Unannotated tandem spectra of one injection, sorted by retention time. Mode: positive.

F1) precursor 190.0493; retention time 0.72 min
51.025 / 562 | 52.020 / 77 | 53.006 / 60 | 63.025 / 93 | 65.041 / 999 | 66.043 / 93 | 71.993 / 213 | 77.041 / 377 | 90.036 / 217 | 118.066 / 112

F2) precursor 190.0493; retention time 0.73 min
51.028 / 999 | 53.017 / 56 | 62.019 / 272 | 63.029 / 80 | 64.037 / 370 | 65.046 / 262 | 66.049 / 145 | 76.040 / 123 | 77.044 / 262 | 78.993 / 132

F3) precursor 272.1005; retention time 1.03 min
56.942 / 205 | 56.964 / 358 | 65.965 / 414 | 81.962 / 999 | 82.981 / 366 | 83.979 / 490 | 101.041 / 109 | 147.057 / 115 | 183.088 / 223 | 185.008 / 192

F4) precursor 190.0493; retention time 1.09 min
50.021 / 147 | 51.030 / 999 | 54.042 / 460 | 63.030 / 96 | 64.028 / 125 | 65.049 / 665 | 66.055 / 120 | 75.033 / 234 | 76.040 / 138 | 77.050 / 450 | 78.045 / 86 | 91.068 / 82 | 107.081 / 121 | 119.081 / 33

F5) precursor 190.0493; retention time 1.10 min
50.007 / 110 | 51.016 / 647 | 52.020 / 146 | 52.995 / 44 | 54.026 / 195 | 55.012 / 184 | 65.030 / 999 | 66.027 / 152 | 75.011 / 150 | 76.005 / 208 | 77.031 / 191

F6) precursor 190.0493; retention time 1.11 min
51.033 / 999 | 52.036 / 61 | 63.035 / 52 | 65.051 / 484 | 68.992 / 217 | 75.039 / 133 | 76.028 / 76 | 76.040 / 161 | 77.040 / 107 | 77.055 / 424 | 90.058 / 79

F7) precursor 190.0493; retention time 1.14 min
51.030 / 999 | 52.034 / 58 | 53.035 / 60 | 54.041 / 95 | 55.024 / 194 | 57.992 / 91 | 63.035 / 103 | 64.030 / 117 | 65.048 / 747 | 75.034 / 184 | 76.030 / 102 | 77.048 / 173 | 78.049 / 62

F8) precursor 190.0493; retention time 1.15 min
50.018 / 179 | 51.027 / 999 | 52.031 / 312 | 54.037 / 50 | 63.027 / 591 | 65.046 / 907 | 66.046 / 280 | 76.023 / 273 | 77.046 / 372 | 82.946 / 275 | 89.046 / 374 | 106.058 / 54

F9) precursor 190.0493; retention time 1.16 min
50.024 / 124 | 51.029 / 999 | 52.034 / 435 | 54.041 / 241 | 62.022 / 79 | 63.032 / 171 | 64.026 / 86 | 64.038 / 122 | 65.048 / 783 | 66.050 / 311 | 74.022 / 105 | 75.033 / 259 | 77.048 / 135 | 102.051 / 137

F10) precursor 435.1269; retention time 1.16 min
80.062 / 359 | 117.078 / 999 | 135.059 / 849 | 140.055 / 973 | 146.042 / 323 | 158.017 / 232 | 164.950 / 205 | 183.124 / 192 | 186.923 / 682 | 197.110 / 256 | 200.129 / 210 | 214.074 / 462 | 237.116 / 211 | 239.047 / 364

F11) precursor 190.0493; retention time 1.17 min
50.019 / 123 | 51.030 / 397 | 52.025 / 213 | 63.031 / 681 | 64.040 / 55 | 65.047 / 999 | 66.042 / 48 | 68.986 / 250 | 77.052 / 77 | 91.068 / 70

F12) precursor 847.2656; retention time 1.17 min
159.068 / 708 | 169.052 / 93 | 186.053 / 94 | 229.081 / 999 | 230.080 / 168 | 237.085 / 120 | 253.083 / 702 | 254.097 / 110 | 255.097 / 289 | 271.096 / 994 | 400.132 / 274 | 417.156 / 592 | 418.158 / 370 | 435.170 / 234

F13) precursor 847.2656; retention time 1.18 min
159.074 / 708 | 185.058 / 297 | 229.089 / 999 | 230.088 / 148 | 238.101 / 118 | 253.093 / 730 | 254.093 / 162 | 255.107 / 255 | 271.106 / 610 | 281.091 / 166 | 399.160 / 158 | 417.176 / 614 | 418.171 / 135 | 435.194 / 193

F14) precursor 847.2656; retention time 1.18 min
159.069 / 372 | 169.053 / 83 | 185.052 / 114 | 229.081 / 999 | 253.083 / 605 | 255.100 / 256 | 271.097 / 875 | 272.098 / 121 | 281.083 / 243 | 400.135 / 226 | 417.158 / 543 | 418.163 / 207 | 435.177 / 223 | 436.170 / 83

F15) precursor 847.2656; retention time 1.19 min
159.072 / 664 | 160.076 / 141 | 185.058 / 220 | 229.090 / 800 | 230.090 / 118 | 253.090 / 935 | 254.096 / 231 | 255.108 / 340 | 271.103 / 999 | 272.112 / 180 | 281.087 / 224 | 400.147 / 171 | 417.173 / 829 | 418.176 / 158

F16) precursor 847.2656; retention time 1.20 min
107.023 / 118 | 159.073 / 363 | 169.057 / 140 | 229.088 / 619 | 230.097 / 100 | 253.092 / 508 | 255.102 / 232 | 271.105 / 999 | 272.108 / 322 | 347.151 / 99 | 373.164 / 122 | 389.170 / 247 | 400.138 / 354 | 417.171 / 370

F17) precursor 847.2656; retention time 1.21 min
159.078 / 825 | 185.063 / 230 | 229.094 / 999 | 238.109 / 182 | 253.096 / 684 | 254.103 / 212 | 255.110 / 402 | 271.109 / 735 | 272.113 / 140 | 389.178 / 483 | 400.155 / 214 | 417.182 / 599 | 418.161 / 200 | 418.189 / 233

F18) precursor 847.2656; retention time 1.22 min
159.073 / 399 | 185.061 / 153 | 187.039 / 120 | 229.091 / 557 | 230.096 / 193 | 253.092 / 848 | 254.095 / 169 | 255.112 / 200 | 271.105 / 999 | 272.105 / 224 | 281.093 / 180 | 389.176 / 497 | 417.173 / 807 | 418.176 / 219

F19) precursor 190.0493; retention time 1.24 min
51.028 / 485 | 63.032 / 77 | 65.045 / 999 | 66.038 / 58 | 66.053 / 42 | 76.026 / 36 | 77.047 / 370 | 78.049 / 135 | 80.073 / 100 | 81.054 / 223 | 90.044 / 117 | 94.072 / 127 | 102.052 / 101

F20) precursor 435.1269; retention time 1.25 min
55.060 / 594 | 88.033 / 586 | 134.113 / 552 | 142.036 / 295 | 143.031 / 412 | 146.044 / 455 | 152.122 / 492 | 153.086 / 999 | 161.054 / 370 | 169.045 / 475 | 183.059 / 305 | 190.056 / 485 | 246.095 / 411 | 262.100 / 871

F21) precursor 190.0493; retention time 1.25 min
51.030 / 999 | 52.022 / 188 | 55.942 / 51 | 63.033 / 138 | 65.047 / 798 | 66.043 / 113 | 75.034 / 242 | 76.027 / 57 | 77.048 / 566 | 92.057 / 45 | 117.071 / 223 | 118.079 / 109

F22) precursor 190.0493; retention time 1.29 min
51.029 / 899 | 52.034 / 243 | 54.040 / 121 | 57.941 / 42 | 63.032 / 324 | 65.048 / 999 | 66.041 / 127 | 75.031 / 461 | 77.048 / 312

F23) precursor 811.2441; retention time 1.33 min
107.029 / 135 | 159.072 / 202 | 160.081 / 56 | 169.062 / 132 | 211.075 / 308 | 220.090 / 65 | 228.105 / 41 | 229.092 / 728 | 230.092 / 175 | 253.091 / 652 | 254.101 / 118 | 271.108 / 999 | 272.114 / 114 | 381.161 / 46

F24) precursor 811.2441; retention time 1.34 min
159.078 / 201 | 169.070 / 110 | 170.061 / 85 | 185.056 / 44 | 211.081 / 86 | 213.068 / 82 | 229.096 / 999 | 230.094 / 249 | 253.098 / 299 | 254.103 / 54 | 255.107 / 76 | 271.114 / 824 | 272.113 / 184 | 399.174 / 83

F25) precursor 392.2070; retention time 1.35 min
81.058 / 214 | 82.067 / 149 | 83.072 / 242 | 92.063 / 162 | 93.059 / 240 | 95.076 / 182 | 110.088 / 445 | 130.050 / 172 | 130.086 / 999 | 131.088 / 136 | 132.100 / 158 | 142.089 / 233 | 147.079 / 231 | 182.126 / 180

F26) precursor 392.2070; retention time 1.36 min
69.061 / 198 | 77.028 / 99 | 81.036 / 102 | 82.044 / 193 | 83.049 / 171 | 92.038 / 115 | 95.049 / 123 | 110.058 / 612 | 120.031 / 155 | 130.050 / 999 | 131.052 / 111 | 147.037 / 321 | 168.060 / 129 | 182.076 / 156

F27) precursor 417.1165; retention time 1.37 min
55.050 / 999 | 65.033 / 347 | 71.040 / 411 | 79.046 / 457 | 101.010 / 542 | 108.030 / 447 | 116.047 / 358 | 130.053 / 460 | 133.071 / 306 | 144.027 / 313 | 145.041 / 602 | 164.048 / 430 | 201.011 / 325 | 264.043 / 332

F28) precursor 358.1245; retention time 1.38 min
58.060 / 415 | 58.954 / 513 | 77.032 / 999 | 88.015 / 264 | 90.026 / 355 | 102.023 / 222 | 103.049 / 182 | 112.982 / 215 | 115.046 / 218 | 140.038 / 280 | 187.993 / 286 | 195.033 / 203 | 200.007 / 335 | 201.050 / 220

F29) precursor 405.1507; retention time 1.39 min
55.051 / 622 | 57.026 / 466 | 91.045 / 832 | 92.047 / 999 | 117.058 / 425 | 119.010 / 417 | 119.075 / 521 | 123.030 / 516 | 124.034 / 450 | 129.038 / 520 | 135.064 / 448 | 141.053 / 508 | 159.058 / 461 | 181.073 / 744

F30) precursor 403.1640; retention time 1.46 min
81.044 / 749 | 106.041 / 197 | 107.046 / 429 | 108.054 / 165 | 117.055 / 214 | 128.050 / 288 | 179.059 / 999 | 180.062 / 160 | 181.074 / 244 | 206.069 / 972 | 207.073 / 349 | 208.084 / 153 | 232.072 / 182 | 261.076 / 228

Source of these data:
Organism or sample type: Antarctic bacteria
MS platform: Agilent QTOF
Sample: medium: ISP4
Project: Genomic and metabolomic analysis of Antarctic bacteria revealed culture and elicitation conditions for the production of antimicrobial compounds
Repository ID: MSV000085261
